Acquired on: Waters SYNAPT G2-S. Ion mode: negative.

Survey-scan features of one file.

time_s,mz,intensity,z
312,377.156,5.3e2,-
312,423.162,4.8e2,-
313,257.139,2.0e3,-
313,325.127,7.5e2,-
313,361.140,5.9e2,-
313,239.128,4.3e2,-
314,316.947,3.6e3,-
314,269.100,4.4e2,-
315,369.096,6.4e2,-
315,225.113,5.2e2,-
316,333.093,2.5e3,-
316,401.079,1.5e3,-
316,379.176,1.4e3,-
316,347.112,1.3e3,1
316,469.067,9.7e2,-
316,327.075,8.0e2,-
316,395.063,5.1e2,-
317,428.250,6.4e2,-
317,292.925,5.9e2,-
318,130.966,2.5e3,-
319,297.132,3.2e3,1
319,180.973,2.7e3,-
319,364.180,1.5e3,-
319,131.062,1.4e3,-
319,433.105,8.1e2,-
319,341.063,6.5e2,-
319,365.119,5.9e2,-
319,501.093,5.0e2,-
320,238.932,6.5e2,-
320,430.057,4.6e2,-
320,290.949,4.6e2,-
321,242.112,4.8e2,-
323,478.117,6.6e2,-
323,301.119,6.1e2,-
323,157.086,6.0e2,-
323,225.074,5.3e2,-
323,275.093,4.7e2,-
324,459.129,1.5e3,1
324,353.157,1.0e3,1
324,339.087,5.2e2,-
324,430.987,4.8e2,-
324,295.130,4.6e2,-
325,202.108,2.6e3,-
325,285.170,2.4e3,-
325,270.096,7.6e2,-
326,241.108,4.1e3,-
326,263.090,3.5e3,1
326,331.078,1.1e3,-
326,353.032,7.9e2,-
326,181.087,6.4e2,-
326,325.061,4.9e2,-
327,227.129,1.8e3,-
327,359.124,1.8e3,-
327,295.116,1.5e3,-
327,403.089,5.5e2,-
327,352.125,5.5e2,-
328,243.123,2.3e3,-
328,265.106,1.8e3,-
328,255.124,1.2e3,-
328,199.007,7.9e2,-
328,594.960,7.7e2,-
328,588.944,6.8e2,-
328,705.315,6.2e2,-
328,333.093,5.6e2,-
328,393.066,5.0e2,-
329,187.037,4.2e3,-
329,255.025,4.0e3,1
329,295.013,3.4e3,-
329,390.999,2.4e3,1
329,263.052,2.0e3,-
329,458.986,1.9e3,-
329,637.327,1.8e3,-
329,526.974,1.6e3,1
329,249.008,1.6e3,-
329,459.034,1.5e3,-
329,452.969,1.5e3,-
329,121.066,1.5e3,-
329,301.030,1.4e3,-
329,437.004,1.3e3,-
329,384.982,1.3e3,-
329,369.017,1.3e3,-
329,520.957,9.2e2,-
329,316.994,9.0e2,-
329,363.001,8.5e2,-
329,465.049,8.0e2,-
329,119.050,8.0e2,-
329,206.082,7.0e2,-
329,223.015,6.7e2,-
329,437.051,6.4e2,-
329,443.070,5.7e2,-
329,293.103,4.2e2,-
329,367.175,4.2e2,-
330,353.102,2.1e3,-
330,111.082,1.1e3,-
330,331.038,8.1e2,-
330,223.100,6.1e2,-
330,217.017,5.5e2,-
330,399.025,4.4e2,-
331,579.276,2.5e3,1
332,253.051,2.5e3,1
